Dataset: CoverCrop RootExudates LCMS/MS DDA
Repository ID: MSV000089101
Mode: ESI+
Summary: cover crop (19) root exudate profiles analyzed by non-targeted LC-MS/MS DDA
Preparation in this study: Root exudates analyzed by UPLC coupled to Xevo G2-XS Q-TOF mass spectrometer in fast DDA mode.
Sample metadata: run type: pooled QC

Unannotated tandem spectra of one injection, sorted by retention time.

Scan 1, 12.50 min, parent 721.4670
m/e|intensity
721.4709|999
291.9375|162
640.1890|148
621.4722|130
503.1117|118
681.3759|109
209.1246|104
389.3496|95
626.8475|93
211.1360|76
704.5731|69
230.1605|62
617.4678|62
193.0970|60
305.1281|60
538.4285|58
542.4142|58
109.0997|56
336.9992|56
364.8172|56
641.4708|53
457.3597|51

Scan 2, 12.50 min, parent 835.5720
m/e|intensity
835.5780|999
223.0033|49
722.9796|44
528.9150|32
197.1054|29
295.1174|29
718.1694|26
309.2123|26
646.3560|25
772.5002|25
299.1042|24
775.6195|24
480.2421|21
777.4653|20
418.1452|19
790.4354|19
262.1190|18
424.7061|18
818.5952|18
827.3947|18
804.9482|17
307.1435|16

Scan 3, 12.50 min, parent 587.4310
m/e|intensity
503.4155|999
487.3821|910
547.4350|776
220.1965|716
525.4617|626
400.3330|552
473.3693|492
323.9901|418
459.3427|418
485.4267|403
223.8583|388
431.3236|388
363.2148|373
375.1986|373
440.2747|358
541.3439|358
335.0555|343
473.3980|343
499.4139|343
380.4216|313
292.1675|298
361.0134|298

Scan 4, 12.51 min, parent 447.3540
m/e|intensity
429.1581|999
139.0272|740
267.2336|647
237.1620|611
406.2686|592
192.1820|518
429.2387|481
111.1201|463
187.1230|463
406.3451|444
411.2155|444
187.1108|407
407.3129|407
163.0761|388
241.1512|388
321.2481|388
109.0997|370
135.1205|352
185.1172|352
121.1066|333
200.1417|333
291.2375|333

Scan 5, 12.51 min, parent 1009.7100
m/e|intensity
1009.6999|999
990.4104|18
690.4179|14
515.3870|14
506.3572|12
716.9023|12
325.1038|11
750.4992|11
983.5975|11
483.1552|10
622.3563|10
644.0881|9
737.2826|9
759.9872|9
929.2793|9
992.3514|9
906.5704|8
941.0413|8
944.3077|8

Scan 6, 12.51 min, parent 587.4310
m/e|intensity
587.4395|999
527.4083|60
167.1490|54
523.4817|49
525.4742|46
500.4616|43
374.2955|32
513.3916|32
513.4236|31
547.4064|30
271.9596|29
485.4477|28
125.0962|27
259.0518|27
361.3995|27
546.3974|27
306.1742|25
389.0835|25
371.3221|24
523.5057|24
101.0632|23
136.1228|23

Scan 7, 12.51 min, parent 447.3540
m/e|intensity
331.2816|999
135.1151|675
389.3443|662
113.0746|581
406.3267|581
315.8081|432
159.0460|405
363.1032|392
129.0282|378
110.1075|365
385.1942|338
276.0022|324
239.1154|311
70.0647|283
311.1284|283
398.2371|283
404.3741|283
131.0762|270
161.0182|270
323.2123|270
165.1669|257
177.0915|257

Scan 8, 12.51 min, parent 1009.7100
m/e|intensity
1009.7067|999
974.4788|17
421.2659|16
561.4711|15
794.4615|13
305.2456|13
884.5072|13
503.4166|12
197.1249|11
885.0022|11
908.6486|11
932.7264|10
1008.1303|10
647.4129|10
281.0529|9
398.2200|9
591.1682|9
618.8589|9
669.5140|9
962.5057|9
471.7166|9
851.4589|9

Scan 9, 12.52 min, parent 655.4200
m/e|intensity
655.4161|999
161.1024|237
579.4476|207
215.1502|173
275.2055|161
129.0658|140
638.4400|140
101.0608|131
632.7197|123
583.3667|114
359.2136|110
596.4371|110
87.1170|106
366.3683|106
455.1118|106
414.2101|101
445.3602|101
586.3641|101
255.1167|93
569.3560|93
643.8823|93
158.0939|89

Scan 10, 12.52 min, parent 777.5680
m/e|intensity
368.2204|999
463.2573|939
589.4258|599
637.3708|599
256.9747|560
547.4423|560
759.9962|520
442.3046|500
627.2445|480
672.9180|480
405.2990|460
526.7267|460
688.5090|460
491.3465|440
507.3175|440
565.9308|440
692.5206|440
193.9129|420
643.1116|420
264.0497|400
462.4055|400
490.3701|400

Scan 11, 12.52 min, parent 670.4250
m/e|intensity
494.0387|999
193.0777|623
567.3203|494
107.0817|435
572.4763|435
667.0020|400
615.2378|364
656.6733|353
263.1017|329
387.2840|317
652.4936|306
227.1280|294
245.1898|294
338.2258|294
486.3380|282
523.3285|282
149.0942|270
250.0636|259
470.3664|259
653.1399|259
279.1234|247
340.2654|247

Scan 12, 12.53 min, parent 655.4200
m/e|intensity
571.4015|999
311.2977|976
621.4042|840
239.2364|818
144.0881|749
151.0778|727
513.1567|681
223.2009|659
447.3111|636
331.1548|613
377.3457|613
392.3614|591
398.2071|591
111.1150|568
177.0306|568
348.2018|568
595.3911|568
595.4349|568
620.4515|568
441.1302|545
446.8337|545
515.3804|545

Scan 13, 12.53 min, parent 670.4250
m/e|intensity
670.4188|999
520.4325|251
654.8878|189
593.3705|173
177.1168|167
429.3622|167
457.2852|156
528.3123|156
498.3992|150
634.3994|150
573.4647|139
293.2457|134
296.1433|134
327.2526|134
364.1859|134
133.0923|128
383.3709|122
634.4591|122
161.1337|117
329.2822|117
657.8878|117
433.2090|111

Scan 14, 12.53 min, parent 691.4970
m/e|intensity
550.5003|999
349.1677|413
551.5085|408
401.2829|304
551.4844|264
647.5351|230
151.1508|218
461.3977|218
137.0388|207
632.5485|195
347.3142|189
435.3533|184
320.1588|178
631.5422|178
654.3505|178
487.2312|172
560.4650|172
663.9441|172
375.2908|167
489.0756|167
275.1337|149
421.3464|149

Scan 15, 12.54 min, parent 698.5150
m/e|intensity
311.2975|999
633.2748|292
177.1184|275
312.2929|178
556.0795|124
434.6567|119
603.4178|103
177.0866|89
311.2774|88
133.0858|84
553.4615|81
653.4638|81
663.4934|81
565.3922|78
635.5296|73
587.3182|70
329.1216|65
658.7338|65
267.1130|62
411.3736|62
574.3897|62
309.2010|59

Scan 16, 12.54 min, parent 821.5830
m/e|intensity
519.4093|999
764.9113|425
463.3679|375
212.1711|291
221.1204|291
507.3775|250
351.1874|233
688.4277|216
395.2408|208
427.2790|200
491.3423|200
619.4733|200
637.4040|200
367.3183|192
653.3612|192
422.3087|183
561.4025|183
593.4307|183
651.6768|183
687.3459|183
720.4611|183
238.1128|175

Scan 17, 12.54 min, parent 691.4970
m/e|intensity
550.4885|999
478.3532|174
418.3054|124
611.0305|109
293.2125|106
233.1688|103
478.3029|89
135.1133|86
233.1046|86
353.2301|86
515.3931|86
551.5094|83
152.0612|80
337.3111|77
417.3318|77
512.8975|77
601.7164|77
375.3340|74
435.2186|74
459.3897|74
527.4517|74
109.0997|71

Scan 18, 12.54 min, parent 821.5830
m/e|intensity
821.5769|999
305.2191|348
652.5013|337
543.4386|232
336.2151|216
478.2578|216
533.3942|210
658.4035|182
788.5076|160
766.2341|149
275.2062|138
795.5739|133
541.0457|127
759.5319|127
551.3494|122
796.5598|122
329.0347|116
406.3264|116
445.3581|116
516.3692|116
733.6064|116
283.8502|111

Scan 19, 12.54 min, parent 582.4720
m/e|intensity
95.0863|999
519.8203|917
565.3325|795
193.1324|713
166.1213|673
169.0974|632
197.2290|571
269.2083|571
237.1691|550
481.0077|530
545.4327|530
261.1447|510
367.1196|489
161.1242|469
272.9597|469
107.0842|448
109.0288|428
249.1488|428
255.1756|428
306.1214|428
456.3023|428
235.2406|408

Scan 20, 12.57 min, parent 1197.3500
m/e|intensity
844.3735|999
1027.5377|955
467.3899|912
785.5095|912
1097.9026|912
1056.7786|869
361.2305|825
636.3549|825
1175.3413|825
1179.7227|825

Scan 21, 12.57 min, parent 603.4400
m/e|intensity
496.1023|999
543.4331|841
515.4623|762
131.1303|500
585.4658|469
332.9214|421
97.0703|381
541.5042|342
168.1023|329
248.1603|329
431.3636|329
463.3513|329
473.3464|329
100.1172|315
166.0929|315
376.3245|315
489.3805|315
529.4417|315
541.4526|315
585.4263|315
109.1008|302
305.1414|302

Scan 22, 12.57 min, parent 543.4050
m/e|intensity
503.3991|999
247.0410|557
347.3519|389
270.1527|366
102.0589|358
415.3993|305
503.4214|236
127.0876|206
221.1492|206
417.9393|198
96.0867|191
443.3970|183
445.3558|183
177.1098|175
243.1113|175
188.0500|168
250.1402|160
459.3361|160
135.1193|153
345.3118|153
372.1236|153
385.1897|153

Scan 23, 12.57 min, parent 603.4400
m/e|intensity
603.4311|999
338.2862|262
571.3814|227
432.3756|217
377.3419|194
433.9362|168
361.2787|162
544.3779|152
545.4257|149
585.4506|136
418.6738|107
502.3825|107
515.4005|91
543.4327|87
193.7825|84
463.3351|84
542.4645|84
305.1414|81
479.0031|81
483.4015|81
561.8592|81
449.3419|78

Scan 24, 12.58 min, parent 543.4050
m/e|intensity
503.4081|999
166.0919|592
400.1362|384
247.1996|254
379.7904|238
442.3829|215
287.2377|208
317.1983|192
525.4294|192
123.0398|185
233.1315|185
277.2537|185
462.4378|185
253.1606|169
331.1267|169
420.8204|169
503.3267|169
109.1043|161
110.0581|161
133.0837|161
221.1036|161
349.0571|161

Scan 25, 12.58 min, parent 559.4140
m/e|intensity
471.4232|999
487.3879|324
503.3510|294
541.4189|226
494.8098|221
499.4613|201
419.2634|172
222.1453|167
183.1002|147
523.4495|147
433.3312|137
497.4270|133
540.4585|123
510.3207|118
296.2885|113
501.4048|113
251.1982|108
511.1472|108
432.3471|103
472.4237|103
79.0508|98
235.1935|98

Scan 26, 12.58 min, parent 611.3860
m/e|intensity
283.2634|999
311.3141|838
571.4274|586
311.2901|583
241.1136|505
312.2971|469
59.0511|402
451.2325|379
510.8383|367
341.2047|344
281.2861|322
436.2876|322
565.5740|322
216.1094|299
575.1869|287
193.0928|276
331.3087|276
439.0485|276
447.7348|276
593.4523|276
594.4088|276
111.1189|264

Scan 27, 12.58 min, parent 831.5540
m/e|intensity
831.5657|999
355.0651|212
221.0833|181
570.3136|130
789.0007|97
503.1190|79
295.1031|77
115.9604|71
221.0685|71
123.9462|69
296.1145|69
356.0826|64
415.0370|64
739.4838|64
779.0047|64
429.0930|56
253.1434|54
343.1017|54
409.2516|54
580.7391|54
821.5488|54
235.1663|51

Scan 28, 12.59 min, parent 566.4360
m/e|intensity
311.2982|999
312.2935|321
525.4026|219
311.2830|215
167.0779|174
277.1763|151
435.3932|151
421.2635|147
442.8067|136
282.1458|132
123.0338|121
275.1673|121
367.2585|106
457.3300|98
443.8109|94
531.4684|94
97.1009|91
410.7745|83
257.1763|79
483.3201|79
184.8968|76
226.9437|76

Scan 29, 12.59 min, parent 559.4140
m/e|intensity
541.4279|999
471.4226|968
363.2449|566
519.2450|484
515.4219|453
513.4338|422
313.0286|340
488.3978|299
519.3948|288
501.3879|278
261.1769|247
107.9668|237
413.3769|227
447.2857|227
487.1042|227
545.0751|227
169.0796|216
321.2431|216
376.3409|216
437.6898|216
446.3388|216
510.7928|216

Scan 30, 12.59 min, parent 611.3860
m/e|intensity
513.4688|999
563.3860|730
565.3801|634
245.2240|596
276.1608|577
584.3436|577
231.1207|519
231.1441|519
245.0824|519
594.3805|519
568.4811|500
101.1175|480
324.8642|480
165.0912|461
372.2419|461
512.3471|461
527.2372|461
570.9174|461
122.0368|404
133.0829|404
283.2610|404
323.3539|404

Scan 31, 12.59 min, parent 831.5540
m/e|intensity
520.3273|999
355.0697|682
355.0815|552
429.0974|417
546.1280|307
579.3715|301
295.1120|296
526.5179|290
769.5760|257
579.2747|223
749.9268|223
553.3427|218
503.1292|195
221.0882|190
307.1973|173
334.3144|162
630.0876|162
748.5053|162
133.0863|156
712.4785|156
731.5365|156
341.0324|151

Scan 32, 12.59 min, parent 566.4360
m/e|intensity
311.2980|999
136.1272|160
443.7949|145
312.3023|139
311.1433|130
263.1840|120
151.1156|109
506.4307|100
286.0104|94
261.2234|81
525.3689|75
305.2861|64
549.5046|62
181.9743|60
503.4487|60
521.4616|58
425.4064|51
355.3168|49
493.2013|49
475.2496|47
527.3203|47
480.1975|45

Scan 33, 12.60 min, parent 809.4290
m/e|intensity
809.4383|999
729.6177|246
291.2263|241
598.5668|222
167.1094|161
567.6776|161
542.2062|142
553.4919|137
573.3233|137
635.2737|137
97.0612|132
489.3120|123
691.6739|123
800.5614|123
83.0127|118
285.1733|118
474.2637|118
497.1595|118
645.4841|114
433.3237|109
703.1127|104
151.0818|99

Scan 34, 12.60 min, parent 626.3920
m/e|intensity
355.0798|999
59.0574|730
585.4260|730
281.0504|564
115.0847|525
297.0876|474
158.9655|435
546.4958|410
167.1532|359
523.4588|333
59.0461|307
92.0566|307
123.9447|307
355.0566|307
510.4122|307
115.0788|294
172.1474|294
367.2682|294
571.3351|294
608.6011|294
115.1158|282
171.8667|269

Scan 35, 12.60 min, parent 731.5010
m/e|intensity
731.4944|999
685.5419|90
559.4170|77
225.0663|65
374.3048|65
590.5093|65
221.1297|59
336.2203|57
461.3568|53
197.0728|51
612.2166|51
722.9600|51
129.0709|49
294.1430|49
409.7717|49
706.5463|49
349.0793|47
671.5269|47
685.6088|47
688.5453|47
223.0917|45
477.3100|45

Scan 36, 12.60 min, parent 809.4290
m/e|intensity
370.0027|999
231.1606|680
317.1357|637
318.2418|608
308.1848|492
123.0380|434
579.4012|405
497.4800|391
503.3340|376
175.1351|362
251.1274|362
363.1282|362
179.1798|347
308.1600|347
413.3222|347
679.6607|347
731.4594|347
328.1174|333
651.4244|333
656.4911|333
481.2196|318
178.0967|304

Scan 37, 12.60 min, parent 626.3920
m/e|intensity
371.0998|999
355.0621|875
355.0798|368
281.0560|348
341.0168|182
267.0041|177
421.7639|167
155.1483|148
341.0011|148
233.1850|143
429.0847|139
183.0989|129
596.7739|129
247.1112|124
174.0617|119
175.1171|119
209.1223|119
270.1803|119
562.2805|119
283.7130|115
284.2647|115
162.9506|110

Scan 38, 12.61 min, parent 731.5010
m/e|intensity
731.4906|999
591.5170|240
460.5191|150
277.2316|146
266.2230|127
590.4813|127
613.4406|123
533.0107|113
560.1038|107
656.9326|100
139.0860|90
620.2000|90
696.0006|90
727.2844|90
209.0495|87
307.1581|87
339.1000|87
391.2539|87
477.3539|83
589.3970|80
601.3635|80
223.1292|77

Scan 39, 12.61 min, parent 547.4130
m/e|intensity
547.4124|999
506.3875|335
512.3940|331
210.1957|245
360.3446|233
529.1696|225
220.0690|192
531.4160|188
472.4065|159
348.3162|155
473.2910|155
445.3089|151
487.3763|135
280.1766|131
431.3670|123
529.4615|119
173.0154|114
487.4163|114
531.4795|114
445.3608|110
95.0893|106
207.0971|102

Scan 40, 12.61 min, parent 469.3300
m/e|intensity
282.1537|999
169.1153|883
460.4068|697
139.0717|674
216.1307|581
378.8893|558
98.9611|488
109.0997|465
163.1458|441
251.0417|441
402.2702|441
345.2159|418
426.1456|418

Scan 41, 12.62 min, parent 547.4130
m/e|intensity
487.4213|999
459.4234|578
417.3317|473
529.4250|473
433.3737|421
215.1475|400
266.1468|379
329.1556|368
414.4818|368
384.0187|347
538.0899|347
375.3313|337
487.2712|305
363.2885|294
414.1710|273
95.0938|263
237.1870|252
507.2607|252
139.1069|242
373.1670|242
427.4236|242
474.4242|231

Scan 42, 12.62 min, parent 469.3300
m/e|intensity
113.0555|999
425.3279|749
452.3729|749
254.9715|636
134.0974|590
238.1551|567
371.1624|567
460.4316|567
412.2457|477
133.0888|454
194.1517|454
323.9672|454
428.3154|454
220.1170|431
333.3189|431
401.2615|431
71.0852|409
161.1276|409
236.2023|409
283.2415|409
429.2853|409

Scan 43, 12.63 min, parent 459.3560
m/e|intensity
394.7185|999
83.0925|699
135.0826|528
231.2166|485
381.0051|471
227.1252|385
185.0129|371
403.3705|371
418.3473|357
175.0351|343
307.2411|343
389.2520|343
441.2656|343
228.1488|328
398.3785|314
189.1596|300
209.0239|257
377.0941|257

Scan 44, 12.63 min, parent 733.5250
m/e|intensity
733.5323|999
715.1180|135
186.1328|104
475.4316|98
207.1455|82
641.0384|63
391.2711|59
281.1088|56
657.4739|56
547.4393|52
599.4510|50
134.0901|48
263.1739|48
335.1480|48
561.4414|48
157.1080|46
647.5041|46
239.1226|45
321.1728|45
491.4226|45
601.4673|45
694.4710|45

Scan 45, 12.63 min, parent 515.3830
m/e|intensity
470.3766|999
316.2423|627
469.3484|609
209.1150|559
455.3959|525
459.3967|525
488.2459|491
469.3763|457
475.2666|440
123.1170|373
419.2558|373
426.1242|373
307.1052|358
229.9418|356
279.1781|356
305.2511|356
408.3692|356
487.2623|356
195.9588|339
385.2126|339
497.3776|339
498.8424|339

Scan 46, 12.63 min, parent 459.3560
m/e|intensity
418.3920|999
259.2443|726
311.1229|654
257.0767|618
111.0501|600
83.0876|563
418.2874|563
135.0718|545
333.2842|527
401.3140|509
124.1182|490
399.3171|490
231.1318|454
358.8446|454
380.2607|418
402.2088|418
216.0978|400
111.1167|382
371.1171|382
123.9447|363
272.2079|363
400.9930|363

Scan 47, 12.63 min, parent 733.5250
m/e|intensity
547.4847|999
480.2654|939
97.0659|800
650.9537|765
491.2725|626
655.4174|626
630.7206|556
538.3451|539
673.5505|539
431.3429|504
580.7699|504
116.0367|487
233.1816|487
351.9229|487
613.4960|487
421.1693|470
575.4885|470
674.5399|470
573.1094|435
547.4679|417
117.0911|382
198.1232|382

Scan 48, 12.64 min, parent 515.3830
m/e|intensity
363.1733|999
475.3307|657
429.2052|642
419.2347|571
455.3398|542
400.2234|500
386.1870|385
398.3461|371
153.0872|357
169.1208|357
274.2617|342
93.0718|328
125.0608|314
267.1583|314
310.9933|314
475.3070|314
498.3278|300
121.1036|286
145.0560|286
235.1025|286
396.8464|286
506.4753|286

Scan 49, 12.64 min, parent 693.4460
m/e|intensity
519.3640|999
260.9567|914
552.5166|770
520.3796|703
519.3802|650
384.7005|505
311.3108|481
519.4412|469
402.2230|433
505.3701|421
567.4152|397
367.2417|385
637.3011|373
177.1622|361
284.1806|361
635.1589|361
310.1458|337
311.1837|325
619.4318|325
124.0459|313
520.3635|301
409.1952|289

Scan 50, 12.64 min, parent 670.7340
m/e|intensity
627.0806|999
261.1244|628
183.1465|513
365.0571|389
135.1208|318
167.1102|309
336.2020|301
612.3877|301
480.3888|292
218.0312|274
242.1455|274
489.4275|274
652.5950|265
621.0615|248
642.4355|239
618.5236|230
593.4776|221
207.1371|212
555.4543|212
641.9130|212
353.0505|195
400.8242|195

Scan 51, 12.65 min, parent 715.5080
m/e|intensity
333.2141|999
670.3746|886
549.3714|754
655.4746|754
576.5319|706
331.1136|698
679.5362|622
653.4219|584
175.1220|566
389.2663|566
577.3588|547
681.7322|547
670.0864|509
601.3998|490
472.3810|471
575.5166|415
576.5184|415
241.9907|396
499.3134|396
186.1285|377
339.2930|377
575.4902|377

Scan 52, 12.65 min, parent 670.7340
m/e|intensity
641.9393|999
522.3665|666
251.1635|594
604.4625|557
641.9235|545
573.5140|448
653.4511|448
82.9530|412
261.1141|400
344.1512|363
468.3645|351
503.2592|351
611.4275|351
631.3848|339
543.6575|327
487.3719|315
502.5933|315
654.3518|315
115.0766|303
444.1526|291
635.5343|267
207.1321|254

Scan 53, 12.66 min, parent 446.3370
m/e|intensity
342.0313|999
341.0213|854
147.0673|833
401.1101|542
212.2114|434
343.0282|384
173.0533|366
98.9260|305
107.0882|305
406.3383|298
123.1200|291
324.9858|285
250.1501|251
73.0516|244
288.1721|244
207.0369|237
257.2027|237
343.0192|234
246.1316|230
406.3264|224
342.0104|201
123.0816|176

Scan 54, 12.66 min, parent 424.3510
m/e|intensity
210.1498|999
128.0699|244
111.0443|222
111.0508|211
164.1547|120
112.0523|108
366.2079|101
182.1462|90
128.1126|84
101.0613|82
183.1635|80
100.1162|68
182.1546|65
100.0790|65
100.0737|58
336.1191|52
220.9724|43
284.8058|39
192.1801|38
71.0908|36
210.1025|35
321.1834|33

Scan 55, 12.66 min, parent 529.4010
m/e|intensity
163.1209|999
137.1256|916
302.2462|916
500.4211|833
145.1108|777
488.4301|694
177.1633|666
263.1537|610
344.1988|610
489.3763|610
443.2864|583
103.0553|555
187.0776|555
195.1279|555
442.3217|555
446.3654|555
449.1765|555
451.6603|555
150.1377|527
273.1093|527
389.2863|527
150.0985|500

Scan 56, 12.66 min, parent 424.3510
m/e|intensity
210.1506|999
128.0700|650
182.1533|387
111.0435|215
111.0504|204
128.0777|195
100.0776|152
211.1481|106
163.1516|69
95.0936|63
206.1667|63
110.0563|57
105.0722|45
207.1842|44
354.9284|44
243.1599|38
173.1016|37
82.0688|36
239.1558|33
265.0493|33
385.1668|33
100.1080|32

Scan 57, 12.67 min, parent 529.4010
m/e|intensity
149.1335|999
512.4317|930
473.4140|775
263.2517|586
418.1629|551
488.3959|534
494.3639|517
386.7729|414
401.3439|414
471.3791|396
469.3309|379
137.0969|362
291.9165|362
486.1654|362
207.2062|345
314.3648|345
335.1855|345
378.2715|345
472.2938|345
474.2842|345
484.2726|345
173.1449|310

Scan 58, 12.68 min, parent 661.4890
m/e|intensity
419.3503|999
387.3382|845
525.4587|730
563.2438|692
459.3884|576
575.4888|576
436.3789|538
178.1269|500
287.0970|500
465.2838|500
303.2971|480
597.4478|480
624.5312|480
142.0288|461
498.4402|461
278.2114|442
522.5121|442
165.1673|423
265.1889|423
297.1302|423
450.8472|423
493.4050|423

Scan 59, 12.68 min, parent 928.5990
m/e|intensity
928.5975|999
605.4231|27
522.2020|23
614.8547|21
911.5394|16
191.1089|15
432.0803|14
505.4127|14
399.3833|13
631.4174|12
798.5721|12
917.0169|12
626.5518|11
643.4786|11
686.3414|11
799.5569|11
816.4243|11
507.3399|11
686.9641|11
690.9951|11
696.4020|11
843.5095|11

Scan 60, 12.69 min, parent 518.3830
m/e|intensity
518.3770|999
129.0172|282
175.0250|204
147.0326|186
193.0864|161
332.2486|152
203.0945|149
185.0717|137
461.4836|134
147.0678|123
178.1236|119
461.2837|108
288.2004|104
477.4141|97
208.1022|93
279.1480|93
461.3768|93
473.4041|93
117.0882|89
210.1244|89
265.1403|85
421.3301|85
